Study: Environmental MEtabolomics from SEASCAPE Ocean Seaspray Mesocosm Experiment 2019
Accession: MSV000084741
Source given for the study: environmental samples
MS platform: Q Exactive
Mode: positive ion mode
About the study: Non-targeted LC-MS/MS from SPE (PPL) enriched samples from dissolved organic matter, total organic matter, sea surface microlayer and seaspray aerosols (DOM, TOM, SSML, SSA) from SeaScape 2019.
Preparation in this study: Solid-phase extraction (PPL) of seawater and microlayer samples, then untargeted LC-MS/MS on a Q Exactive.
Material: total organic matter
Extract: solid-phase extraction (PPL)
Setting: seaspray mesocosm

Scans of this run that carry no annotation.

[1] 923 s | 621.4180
<pre>
312.906=100
</pre>

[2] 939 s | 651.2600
<pre>
467.994=1
338.127=68
337.124=100
337.090=4
336.121=67
336.086=3
309.096=2
308.092=1
</pre>

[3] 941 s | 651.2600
<pre>
338.127=67
337.124=100
336.121=68
336.088=2
336.067=3
309.095=3
184.100=1
</pre>

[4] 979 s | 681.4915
<pre>
649.486=38
553.427=72
509.395=48
499.430=34
463.388=100
420.037=27
336.177=26
335.934=24
266.852=23
232.013=24
223.096=55
157.174=22
129.844=22
98.908=22
</pre>

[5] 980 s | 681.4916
<pre>
656.221=39
651.345=40
553.417=41
463.385=100
459.942=46
394.281=41
359.367=40
335.799=44
262.746=42
252.282=42
223.093=55
165.991=38
151.197=39
96.080=41
77.007=39
65.900=37
61.948=43
56.953=38
</pre>

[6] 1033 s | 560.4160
<pre>
560.419=92
518.407=2
501.399=25
500.396=100
458.348=2
369.263=2
339.290=3
265.248=1
247.238=1
237.149=1
236.169=2
236.145=15
144.099=6
132.100=4
109.099=1
104.112=2
104.105=11
100.110=4
95.084=2
85.027=2
</pre>

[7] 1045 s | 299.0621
<pre>
284.121=44
282.146=92
281.191=50
281.136=64
271.109=46
266.113=58
257.155=66
253.196=44
253.159=85
239.143=100
239.107=49
237.126=50
225.164=53
225.128=59
225.073=60
223.148=45
215.107=54
197.133=68
171.117=88
145.101=57
122.071=45
119.086=44
</pre>

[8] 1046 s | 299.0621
<pre>
282.145=69
281.191=44
253.197=44
239.181=54
239.143=100
239.108=50
239.088=46
225.165=55
225.128=70
225.073=41
221.133=39
211.149=51
211.112=52
185.096=39
183.117=65
175.112=40
171.117=65
169.101=50
161.096=40
157.102=66
147.118=39
145.101=48
</pre>

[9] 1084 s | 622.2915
<pre>
604.304=2
525.334=24
525.256=2
524.413=3
524.331=100
524.252=10
524.217=5
507.308=8
506.304=35
506.244=3
489.309=2
488.346=2
488.305=8
470.329=2
450.278=12
433.270=3
432.268=11
414.263=3
156.102=31
147.117=4
138.092=4
110.097=4
</pre>

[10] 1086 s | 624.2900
<pre>
606.301=2
527.333=3
526.329=100
526.249=9
526.214=5
525.318=27
525.255=2
508.302=37
508.241=3
507.307=7
490.291=9
480.307=2
452.273=10
451.280=3
434.264=10
416.255=3
184.073=7
157.106=3
156.102=29
147.117=4
138.091=3
110.096=4
</pre>

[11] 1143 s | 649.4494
<pre>
487.337=55
481.262=100
184.073=71
</pre>

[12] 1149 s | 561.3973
<pre>
393.211=100
</pre>

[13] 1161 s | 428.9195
<pre>
428.920=44
392.943=12
390.947=3
318.993=3
284.024=2
263.028=2
261.032=9
250.020=4
249.031=4
248.024=15
247.016=3
235.016=3
234.008=2
212.005=24
211.013=7
210.008=100
209.001=3
197.001=2
181.005=2
180.938=2
144.919=5
142.922=4
</pre>

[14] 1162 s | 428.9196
<pre>
428.920=49
392.943=13
390.946=3
364.946=2
343.189=6
318.993=3
284.024=2
263.029=2
261.032=9
250.020=4
249.032=4
248.023=14
247.016=3
235.017=2
212.005=23
211.014=5
210.008=100
209.000=3
197.001=2
181.006=2
144.919=4
142.922=3
</pre>

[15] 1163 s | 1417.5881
<pre>
934.887=2
913.108=2
767.691=2
711.296=3
625.246=8
557.229=3
539.210=28
471.180=6
453.173=50
385.149=8
367.136=100
365.199=2
352.033=2
338.268=1
299.110=10
285.197=2
281.100=99
213.074=3
195.063=30
136.030=2
101.058=1
59.086=1
</pre>

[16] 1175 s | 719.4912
<pre>
677.477=100
261.128=44
184.074=49
</pre>

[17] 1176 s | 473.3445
<pre>
455.277=100
429.307=58
429.267=27
401.229=77
331.224=57
109.101=26
</pre>

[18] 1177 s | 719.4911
<pre>
677.473=100
184.072=39
</pre>

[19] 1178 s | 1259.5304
<pre>
1254.031=1
711.297=2
639.264=1
625.250=4
557.224=4
553.228=7
539.209=21
471.184=8
467.188=15
453.173=41
414.251=1
385.147=12
381.152=24
367.136=81
299.111=14
299.080=1
295.115=22
281.100=100
213.074=5
209.079=8
195.063=28
181.168=1
</pre>

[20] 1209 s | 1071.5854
<pre>
1053.665=13
790.481=11
789.485=32
689.389=21
463.673=6
445.229=15
407.204=34
406.232=10
405.229=37
405.191=16
387.220=10
387.181=13
363.146=10
361.168=11
349.201=13
343.153=11
319.155=14
305.136=100
291.697=7
267.122=14
123.951=7
97.123=7
</pre>

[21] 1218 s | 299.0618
<pre>
284.321=58
269.133=50
265.312=50
257.156=80
257.133=64
239.180=83
235.150=55
225.166=94
197.132=94
185.133=58
159.118=57
154.973=54
145.102=100
109.102=78
83.086=59
</pre>

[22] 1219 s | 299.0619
<pre>
284.117=51
281.192=90
271.207=54
271.113=48
257.195=43
253.159=71
239.143=93
237.828=46
226.771=45
225.164=74
210.824=48
198.030=43
173.096=100
159.118=54
157.103=47
155.086=64
145.101=83
121.101=45
</pre>

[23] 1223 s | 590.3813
<pre>
492.406=4
353.155=4
352.152=34
335.145=2
334.142=17
314.277=3
313.274=19
296.126=13
279.119=2
278.115=23
260.104=2
254.175=8
236.165=3
198.149=18
181.142=9
180.138=100
168.006=1
162.128=3
152.144=1
137.096=2
109.101=2
95.085=2
</pre>

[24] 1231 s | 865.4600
<pre>
757.225=39
739.433=100
695.433=73
626.241=48
550.610=37
505.561=35
482.685=37
465.260=34
421.335=37
414.931=36
411.096=38
349.868=38
328.672=37
279.830=33
197.093=39
171.875=35
160.820=54
157.890=42
</pre>

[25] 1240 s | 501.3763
<pre>
501.468=3
501.392=100
501.319=11
501.286=5
</pre>

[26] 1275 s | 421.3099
<pre>
421.313=64
403.300=49
365.211=26
319.206=16
281.154=48
265.159=60
264.151=19
263.144=40
239.143=32
237.128=97
227.143=25
213.127=21
199.112=98
183.117=18
173.096=32
121.101=16
109.101=23
97.101=22
95.085=19
83.085=100
81.070=14
69.070=29
</pre>

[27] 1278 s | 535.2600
<pre>
520.254=3
517.268=100
517.190=12
517.154=7
516.264=2
515.261=3
507.282=9
502.228=6
501.234=1
489.257=3
479.287=1
473.276=2
111.049=1
</pre>

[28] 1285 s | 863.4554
<pre>
737.422=100
735.438=19
693.426=62
521.299=31
443.722=15
405.404=16
395.224=43
367.225=16
193.010=18
184.991=16
184.073=38
158.044=17
143.921=16
105.889=17
96.041=15
54.037=15
52.932=14
51.915=16
</pre>

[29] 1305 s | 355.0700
<pre>
305.001=6
303.021=32
299.244=1
286.990=20
285.010=51
271.210=2
268.979=26
267.002=3
225.130=1
180.782=2
159.003=1
114.073=12
109.068=5
96.995=2
93.037=4
91.057=100
88.020=2
79.021=2
73.047=6
</pre>

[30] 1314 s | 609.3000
<pre>
581.310=2
577.287=6
549.277=100
549.208=8
548.274=13
547.285=5
507.242=4
494.265=2
491.317=2
489.270=3
475.244=4
463.242=10
462.235=12
461.238=7
449.228=2
336.208=2
319.343=2
295.776=2
200.192=2
140.925=2
81.914=2
72.075=2
</pre>

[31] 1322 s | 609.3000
<pre>
609.294=33
565.294=7
549.277=100
548.280=13
535.244=5
533.267=7
505.576=3
495.162=7
478.863=4
466.728=4
463.248=8
462.241=10
461.237=6
442.200=3
427.524=3
382.214=3
364.854=3
364.757=3
350.788=4
301.711=3
255.140=4
82.899=3
</pre>

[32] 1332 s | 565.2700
<pre>
537.295=67
533.259=6
506.260=45
505.267=100
504.262=14
494.232=6
481.264=11
434.323=5
403.153=6
332.222=6
331.311=6
301.807=8
286.992=6
228.901=6
197.765=6
142.158=5
141.109=6
137.956=6
124.930=8
115.056=6
66.052=5
53.935=6
</pre>

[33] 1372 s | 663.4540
<pre>
575.446=1
551.330=6
495.267=100
439.204=74
422.272=1
383.141=27
363.174=1
327.078=5
307.111=2
</pre>

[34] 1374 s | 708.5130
<pre>
607.420=2
551.347=20
551.263=2
498.393=6
495.266=100
495.208=9
495.176=5
480.381=2
474.391=2
472.364=10
454.352=5
454.232=2
446.347=8
439.203=36
439.155=3
428.346=3
383.140=6
327.083=2
236.149=29
227.202=2
184.073=5
144.102=4
</pre>

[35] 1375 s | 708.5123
<pre>
607.421=2
551.349=21
551.264=3
498.395=6
495.266=100
495.209=10
495.176=5
472.377=9
454.365=4
446.348=6
439.204=36
439.155=3
428.349=2
383.143=7
329.088=2
328.085=2
327.082=3
307.114=1
236.149=31
227.201=18
184.074=5
144.102=5
</pre>

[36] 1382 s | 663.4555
<pre>
551.329=7
495.267=100
439.204=79
383.142=27
363.173=2
327.078=4
307.110=2
251.049=1
</pre>

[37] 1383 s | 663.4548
<pre>
551.328=7
495.266=100
495.206=6
495.176=5
458.974=1
439.204=73
439.153=3
439.124=4
383.141=26
363.176=2
327.079=5
307.111=2
</pre>

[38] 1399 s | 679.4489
<pre>
549.327=19
529.285=6
511.261=63
495.276=21
493.250=67
455.197=30
439.203=100
437.188=40
403.972=10
383.140=53
381.129=9
327.079=14
303.143=6
301.137=6
239.102=6
212.853=5
125.875=8
59.940=5
</pre>

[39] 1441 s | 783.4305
<pre>
632.676=3
629.625=3
568.125=3
555.221=100
555.152=9
453.289=5
446.074=3
432.094=3
329.028=34
288.997=6
274.985=3
273.181=17
270.986=34
235.855=3
228.975=3
153.834=3
109.964=3
83.896=3
69.039=2
67.919=3
</pre>

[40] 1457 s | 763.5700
<pre>
703.584=19
643.552=26
545.880=5
525.475=5
500.400=5
498.393=5
476.156=5
421.292=45
365.267=100
361.272=22
339.290=35
328.335=5
326.239=5
325.238=13
305.247=14
254.279=4
236.151=18
198.975=12
102.908=4
87.873=5
58.022=4
50.028=5
</pre>

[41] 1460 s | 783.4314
<pre>
723.763=3
693.926=3
642.225=3
595.540=3
588.886=2
555.221=100
544.978=3
507.656=3
493.973=3
453.291=4
395.471=3
329.028=30
288.998=4
273.181=23
270.987=33
248.982=3
196.017=3
129.850=3
126.835=3
125.874=3
118.997=3
77.037=3
</pre>

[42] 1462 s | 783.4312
<pre>
566.014=2
555.239=100
555.152=9
555.115=4
549.357=2
514.078=2
468.763=2
453.291=5
329.029=31
307.227=2
288.997=7
286.982=2
273.180=23
270.986=30
230.994=3
212.064=2
198.965=2
186.218=4
133.987=1
104.107=2
60.965=1
54.914=2
</pre>

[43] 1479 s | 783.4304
<pre>
555.222=100
528.714=3
453.289=3
403.009=3
329.027=28
288.996=8
280.882=3
273.181=21
270.986=26
224.094=2
161.918=3
100.004=3
80.099=3
74.874=3
65.094=3
57.064=3
56.953=3
</pre>

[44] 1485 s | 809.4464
<pre>
582.259=6
581.257=64
581.165=6
581.123=5
556.224=10
555.238=100
555.153=9
479.310=4
453.291=3
347.041=3
330.033=4
329.028=60
323.042=3
299.196=23
288.996=11
286.982=3
273.180=19
271.989=2
270.986=53
230.994=4
198.977=8
146.982=3
</pre>

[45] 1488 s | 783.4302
<pre>
565.158=1
556.238=3
555.221=100
555.151=7
555.115=5
453.285=4
329.028=31
327.014=2
323.041=2
288.996=6
273.180=21
270.986=32
252.975=1
230.992=2
200.103=1
198.965=2
198.194=1
195.002=4
187.804=1
184.072=2
146.982=2
107.123=1
</pre>
